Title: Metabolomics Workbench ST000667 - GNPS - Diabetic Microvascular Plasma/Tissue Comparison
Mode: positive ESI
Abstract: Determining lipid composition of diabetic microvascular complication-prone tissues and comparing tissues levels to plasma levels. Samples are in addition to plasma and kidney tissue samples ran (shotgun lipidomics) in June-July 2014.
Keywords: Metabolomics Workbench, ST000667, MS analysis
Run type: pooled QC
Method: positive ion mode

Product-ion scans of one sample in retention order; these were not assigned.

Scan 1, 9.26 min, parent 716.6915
strong (>30%): 59.0634 716.6885
medium (5-30%): 600.5004
weak (<5%): 411.3524 412.3433 437.3578 438.3633 459.3422 460.3512 577.5203 578.5210 601.5246 714.2833 714.3633

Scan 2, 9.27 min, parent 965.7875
strong (>30%): 965.7747
medium (5-30%): 573.4862 575.4909 575.5118 599.4993 601.5104 602.5230 604.5264 619.5229 861.5754 905.5687 947.7812
weak (<5%): 59.0615 173.1317 195.0447 311.2410 341.0146 504.2584 577.5306 591.5143 601.5364 603.5526 618.5240 648.5134 649.5220 692.5131 743.6150 771.6161 855.7409 855.7863 861.6162 883.7104

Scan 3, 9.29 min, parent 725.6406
strong (>30%): 725.6362
medium (5-30%): 59.0635 627.5127 643.5143 665.6479 715.5862
weak (<5%): 195.0352 195.0450 195.0597 287.2310 340.2849 454.3891 454.4102 465.3814 494.4326 507.4496 627.5331 690.6458 723.2868

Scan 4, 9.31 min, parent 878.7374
strong (>30%): 549.4833 561.4847 575.5027 577.5186 587.5002 605.4700 843.7396
medium (5-30%): 547.4722 551.5067 563.5032 573.4717 579.4543 589.5159 591.5297 601.5125 603.5354 605.5311 607.4826 825.7320 861.7444
weak (<5%): 313.2686 573.5017 578.5224 581.4598 607.5039 680.5925 818.6255

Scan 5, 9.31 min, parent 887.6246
strong (>30%): 195.0358 575.5038 576.5037 590.4847 613.4802 614.4838 852.7094 870.7180 887.6370
medium (5-30%): 116.9679 184.0719 277.2157 555.4364 572.4721 574.4834 577.5258 578.5131 587.4702 588.4752 589.4814 596.4755 615.4935 616.5007 812.6818 851.6992 869.6973 869.7433
weak (<5%): 147.1151 313.2751 514.3960 571.4909 573.4969 595.4649 602.5216 604.5234 812.6522

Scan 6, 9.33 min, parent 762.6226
strong (>30%): 465.3925 491.4089 573.4856 680.6188
medium (5-30%): 463.3767 519.4395 545.4527 547.4694 575.5011 601.5187 702.5967 745.6310
weak (<5%): 517.4238

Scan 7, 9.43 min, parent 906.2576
strong (>30%): 355.0699 429.0881 906.2537
medium (5-30%): 221.0845 281.0514 341.0180 503.1058 889.2253
weak (<5%): 207.0321 225.0427 266.9988 295.1030 299.0617 359.0281 369.1219 400.9849 415.0363 489.0524 577.1235 651.1426 903.3428

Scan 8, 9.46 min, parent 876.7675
strong (>30%): 603.4977 876.7626
medium (5-30%): 563.5032 575.5040 577.4800 577.5128 579.5013 591.4925 605.5091 691.6507 794.6340 859.7318
weak (<5%): 265.2580 339.2889 561.4818 576.5040 578.5164 589.4895 589.5203 602.5217 604.5214 617.5026 689.6469 690.6492 725.6442 845.7013 858.7528 859.5671 859.6974 859.7799

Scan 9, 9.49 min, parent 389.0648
strong (>30%): 116.9685 195.0363
medium (5-30%): 134.9797 371.0553 389.0633

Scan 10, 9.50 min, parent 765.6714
strong (>30%): 765.6701
medium (5-30%): 59.0638 491.4074 578.5287 624.4991
weak (<5%): 109.1094 257.2112 453.3910 492.3950 493.4243 494.4217 522.4472 548.4934 551.4921 552.5067 576.5024 577.5041 577.5280 667.5045 733.6019 737.6210

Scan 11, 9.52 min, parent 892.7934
strong (>30%): 575.5023 577.5178 601.5172 603.5333 857.7557 892.7894
medium (5-30%): 573.4868 593.5056 619.5218 875.7690
weak (<5%): 339.2890 576.5087 578.5220 579.5262 591.4973 592.4991 605.5431 618.5159 620.5324 839.7392

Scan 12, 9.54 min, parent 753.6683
strong (>30%): 753.6733
medium (5-30%): 59.0625 59.0748 135.1194 197.0789 362.2712 578.5161 612.5411

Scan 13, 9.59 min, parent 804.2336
strong (>30%): 281.0534 355.0700 371.1016 429.0861 445.1218 804.2358
medium (5-30%): 223.0661 225.0386 263.2375 267.0025 297.0741 297.0938 299.0605 341.0230 359.0275 366.3651 499.6740 500.6920 503.0899 503.1227 504.4108 505.4320 506.4309 518.4313 519.1429 532.4497 548.4816 558.4765 572.4744 577.5312 577.7475 588.5049 599.5135 600.5046 612.8917 688.6253

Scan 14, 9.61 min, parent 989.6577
strong (>30%): 195.0358 795.6422 989.6556
medium (5-30%): 116.9687
weak (<5%): 217.0140 541.3993 926.5540 954.5983

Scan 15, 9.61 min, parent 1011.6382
strong (>30%): 817.6066
medium (5-30%): 1011.6271
weak (<5%): 195.0375

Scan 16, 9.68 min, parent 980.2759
strong (>30%): 429.0880 503.1070 980.2731
medium (5-30%): 221.0847 281.0518 295.1037 299.0622 341.0182 355.0701 415.0363 963.2488
weak (<5%): 147.0654 149.0448 207.0324 225.0425 239.0948 266.9998 326.9657 359.0285 369.1221 400.9847 475.0016 489.0543 577.1241 651.1409 725.1637 977.1189

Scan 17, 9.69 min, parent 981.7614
strong (>30%): 221.0842 281.0513 282.0518 341.0180 355.0698 356.0704 429.0882 430.0885 503.1075 504.1078
medium (5-30%): 147.0652 149.0445 207.0323 222.0847 225.0423 239.0940 266.9991 295.1036 296.1039 299.0616 300.0631 326.9657 342.0178 359.0271 360.0300 369.1205 370.1217 400.9837 415.0351 416.0367 431.0847 964.2485 978.1246
weak (<5%): 401.9856 505.1034 726.1654

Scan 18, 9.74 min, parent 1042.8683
strong (>30%): 1042.8580
medium (5-30%): 697.5071 848.6826
weak (<5%): 217.0153 695.5099 696.5072 847.6905 947.6162 984.8294 1007.7772 1024.9164 1025.7399 1025.7811 1025.8936

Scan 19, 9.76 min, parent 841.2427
strong (>30%): 355.0703 575.5019 821.6585
medium (5-30%): 207.0331 223.0619 281.0486 297.0818 299.0610 313.2719 341.0154 371.0992 429.0847 445.1144 495.4378 521.4573 541.4158 543.4382 545.4377 549.4980 567.4401 569.4734 573.4827 601.5212 823.6752 841.2453
weak (<5%): 221.0832 225.0403 267.0000 359.0324 411.0428 503.1121 571.4688 576.5026 599.5095 629.0056 824.6922

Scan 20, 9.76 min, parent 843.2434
strong (>30%): 545.4556 547.4726 571.4719 599.5010 825.6954
medium (5-30%): 573.4864
weak (<5%): 261.2220 543.4417 546.4579 572.4774 597.4885 601.5172 807.6835

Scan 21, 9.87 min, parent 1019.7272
strong (>30%): 195.0355 1019.7204
medium (5-30%): 825.6761 929.7886
weak (<5%): 116.9680 824.6802 899.7130

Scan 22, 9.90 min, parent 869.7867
strong (>30%): 571.4710 572.4747 573.4874 574.4904 576.5049 597.4861 598.4907 852.7139
medium (5-30%): 261.2220 547.4738 548.4772 569.4554 570.4595 575.5023 595.4713 596.4734 599.5018 600.5057 601.5166 602.5220 834.6991
weak (<5%): 259.2058 311.2594 337.2736 866.9466

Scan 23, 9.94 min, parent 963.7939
strong (>30%): 963.8004
medium (5-30%): 823.6785
weak (<5%): 59.0626 163.1265 603.5309 604.5229 778.6743 818.7404 823.6401 903.6371 903.6834 923.6873 923.7199 923.7791 928.8520 946.6187 946.7534

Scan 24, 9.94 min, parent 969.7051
strong (>30%): 195.0354 624.5070 969.6971
medium (5-30%): 116.9692 623.5043 647.5128 648.5055 649.5252 650.5200 952.7386
weak (<5%): 672.5075 823.6898 951.7734

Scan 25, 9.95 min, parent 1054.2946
strong (>30%): 355.0698 429.0886 503.1071 1054.2920
medium (5-30%): 221.0849 281.0516 295.1035 299.0623 341.0186 369.1217 415.0368 577.1255 1037.2706
weak (<5%): 147.0657 149.0451 207.0328 225.0435 239.0952 266.9996 326.9668 359.0273 400.9842 489.0550 799.1844 1021.2397 1050.9008

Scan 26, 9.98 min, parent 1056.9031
strong (>30%): 355.0709 1056.9111
medium (5-30%): 221.0842 222.0855 281.0513 282.0519 283.0479 295.1037 299.0639 341.0178 342.0187 356.0702 357.0686 415.0361 416.0365 417.0357 429.0886 430.0888 431.0904 503.1089 504.1097 505.1051 579.1227 1039.2740 1040.2699
weak (<5%): 147.0658 207.0322 223.0810 225.0434 266.9983 343.0144 577.1237 578.1264 612.6063 783.6542 1023.2304

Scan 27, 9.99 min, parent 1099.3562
strong (>30%): 59.0630 1080.9084
medium (5-30%): 264.2707 394.4053 395.4111 614.6210 632.6337 1063.9280 1081.9175 1081.9601 1096.9081
weak (<5%): 590.5439 813.6648

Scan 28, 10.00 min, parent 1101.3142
strong (>30%): 1101.3165
medium (5-30%): 1082.9268 1083.9254 1098.9288
weak (<5%): 59.0630 264.2679 265.2697 281.0485 355.0663 371.0946 371.1068 394.4131 429.0831 445.1190 519.1435 615.6375 634.6638 656.6350 917.8366 1041.8407 1082.8693 1082.9723 1098.8687

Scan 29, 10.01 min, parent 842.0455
strong (>30%): 824.7012 824.7460
medium (5-30%): 163.0770 350.3371 423.4478 573.4730 822.1481 824.7846 835.1506
weak (<5%): 656.5646 768.6855

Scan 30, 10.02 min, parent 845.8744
strong (>30%): 547.4703 548.4730 550.4904 572.4747 573.4856 574.4880 600.5051 828.7130
medium (5-30%): 263.2373 545.4558 546.4594 549.4855 571.4716 575.5015 576.5057 599.5024 601.5173 602.5205 810.7029 843.0215
weak (<5%): 237.2215 261.2217 311.2584

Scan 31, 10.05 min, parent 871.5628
strong (>30%): 573.4847 574.4888 599.5009 600.5043 854.7272
medium (5-30%): 571.4704 572.4740 575.5003 576.5043 597.4847 598.4895 853.7249
weak (<5%): 263.2368 601.5159 602.5192 836.7150

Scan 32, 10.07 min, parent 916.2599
strong (>30%): 355.0679 371.1018 916.2590
medium (5-30%): 59.0643 223.0660 281.0506 282.0541 297.0819 299.0613 341.0190 342.0234 356.0691 357.0660 372.0962 429.0893 430.0939 445.1254 446.1181 601.5154 602.5186 603.5262 604.5348 616.4937 898.7571
weak (<5%): 225.0434 267.0021 285.0066 373.0988 431.0925 447.1150 503.1027 573.4966 601.5370 613.4676 659.4239 661.4205

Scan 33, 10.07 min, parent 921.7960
strong (>30%): 600.5046 601.5173 602.5206 622.4868 624.5043 904.7427
medium (5-30%): 285.2212 337.2731 339.2890 574.4903 575.5030 576.5032 599.5017 621.4841 623.5005
weak (<5%): 59.0634 201.1637 267.2109 286.2236 338.2778 340.2936 573.4830 626.5168 650.5207 918.8076

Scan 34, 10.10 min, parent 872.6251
strong (>30%): 573.4821 574.4881 575.4954 576.5041 577.5081 598.4891 599.4954 600.5046 601.5074 855.7305
medium (5-30%): 571.4698 572.4734 597.4858 602.5211 603.5230 837.7208 854.7285
weak (<5%): 261.2206 262.2251 263.2335 687.6260 869.9615

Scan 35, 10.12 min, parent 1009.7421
strong (>30%): 195.0359 1009.7360
medium (5-30%): 116.9691 815.6380 825.6933 903.7087 927.7127 927.7574 941.6592
weak (<5%): 134.9788 483.4178 815.6656

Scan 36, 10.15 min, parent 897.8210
strong (>30%): 597.4844 598.4882 599.5005 600.5026 601.5165 602.5190 880.7415
medium (5-30%): 576.5041 604.5334 626.5175 862.7309
weak (<5%): 261.2209 263.2365 337.2729 574.4891 575.4991 603.5302 624.5027 894.8823

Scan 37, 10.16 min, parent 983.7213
strong (>30%): 825.6858 901.7158
medium (5-30%): 601.5199
weak (<5%): 339.2848 430.1010 505.1116 647.5118 649.5211 789.5989 821.7469

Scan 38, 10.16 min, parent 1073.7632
strong (>30%): 195.0350 1073.7667
weak (<5%): 116.9692

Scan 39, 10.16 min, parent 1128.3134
strong (>30%): 429.0889 1128.3097
medium (5-30%): 221.0847 281.0520 295.1039 341.0182 355.0703 503.1078 1111.2869
weak (<5%): 147.0662 207.0324 225.0439 239.0957 266.9997 299.0620 359.0296 369.1223 400.9843 415.0365 489.0556 577.1249 651.1430 873.2009 1095.2548 1124.6737

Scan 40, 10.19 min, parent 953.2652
strong (>30%): 355.0691 371.1015 429.0852 445.1182 953.2687
medium (5-30%): 223.0647 266.9991 267.9909 281.0508 285.0166 297.0843 299.0621 341.0184 342.0212 356.0689 357.0654 372.1021 430.0869 431.0840 446.1086 446.1313 503.0992 520.1287 575.4990 576.5038 623.5089 670.5025 935.7644 949.6841
weak (<5%): 268.9818 282.0379 373.0993 602.5194 606.5273 607.5565 671.5013
